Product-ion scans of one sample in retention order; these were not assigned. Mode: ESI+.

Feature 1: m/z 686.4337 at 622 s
strong (>30%): 80.0504 668.6165
medium (5-30%): 105.0721 356.3098 384.3268 385.3282 386.3423 387.3437 401.3508 402.3534 403.3645 404.3700 495.2465 495.2672 551.3208 607.3950 651.5234 668.5515 669.6188 669.6761 686.4346
weak (<5%): 632.5590

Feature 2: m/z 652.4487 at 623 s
strong (>30%): 495.2578 495.2800 551.3276 607.3873 617.5161 652.4402
medium (5-30%): 279.2342 339.2811 353.2701 383.1438 439.2053 607.3613 617.4641 617.4938 629.3768 634.5662 634.6008
weak (<5%): 109.1001 169.1241 339.2984 439.1841 581.5190

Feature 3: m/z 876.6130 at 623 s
strong (>30%): 262.2566 516.4841 534.4846 534.5086 696.5270 744.5829 858.5773 858.6139 858.6608 876.6236
medium (5-30%): 195.0356 250.2594 327.0813 383.1344 439.2056 495.2560 551.3216 682.6298 696.6393 714.5390 858.6836 859.6193

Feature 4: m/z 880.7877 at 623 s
strong (>30%): 411.3597 461.3819 470.4331
medium (5-30%): 121.0674 175.0966 229.1585 429.3453 429.3702 443.3833 461.4069 703.6224 845.7160 876.5690
weak (<5%): 125.0589 157.0881 393.3102

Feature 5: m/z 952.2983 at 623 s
strong (>30%): 754.5791 881.6425 899.6392 952.3044
medium (5-30%): 46.0701

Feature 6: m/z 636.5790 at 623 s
strong (>30%): 327.0824 439.1991 495.2570 495.2825 545.4204 551.3350 551.5094 600.5646 601.4730 601.5119 607.3766 618.5215 619.4973 619.6173 636.5849
medium (5-30%): 341.3263 383.1361 439.2158 600.4400 601.4493 618.5797 619.5367

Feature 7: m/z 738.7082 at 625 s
strong (>30%): 703.6649 738.7110
medium (5-30%): 145.0977 411.3524 677.6787 677.7058 685.5529 685.6554 703.5742 720.6494 720.6941 721.5439 721.6603
weak (<5%): 127.0855 423.3084 467.3410 558.5078 660.6394 665.6523 675.6587 703.7213 720.5575

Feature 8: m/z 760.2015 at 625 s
strong (>30%): 384.3246 665.5946 701.6160
medium (5-30%): 355.0699 401.3509 683.6042
weak (<5%): 266.9951 281.0550 355.2974 371.1008 395.3682

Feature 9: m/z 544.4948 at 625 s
strong (>30%): 282.2800 300.2894 526.4838 544.5007
medium (5-30%): 226.2178 244.2242 252.2673 264.2680 265.2560 490.4580 508.4685 508.4865 526.4521 527.4503 527.4946 527.5165
weak (<5%): 60.0479 81.0707 151.1451 225.2164 299.2632 318.3014

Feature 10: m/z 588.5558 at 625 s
strong (>30%): 395.3696 420.2742 553.4717 570.5215
medium (5-30%): 69.0722 83.0901 97.1046 111.1131 147.1169 153.1666 178.1577 289.1716 381.3430 381.3587 395.3351 396.3637 405.4329 405.4437 413.3708 441.4604 532.3941 552.5128

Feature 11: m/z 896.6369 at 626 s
strong (>30%): 554.5101 572.5236
medium (5-30%): 195.0366 282.2792 536.5056 666.6024 734.5560 734.5776 843.6310 843.6700 878.7137
weak (<5%): 272.2549 344.2723 518.4847 684.6041 702.6105 702.6453 860.6884 878.6552

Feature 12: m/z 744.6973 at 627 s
strong (>30%): 386.3432 667.6126 685.6223
medium (5-30%): 384.3260 401.3520 403.3688 744.6890
weak (<5%): 105.0692 355.2941

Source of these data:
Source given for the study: unidentified soil organisms
Instrument: TripleTOF 5600
Method: positive mode, TripleTOF 5600
Material: soil
Project: Nitrogen deposition soil samples
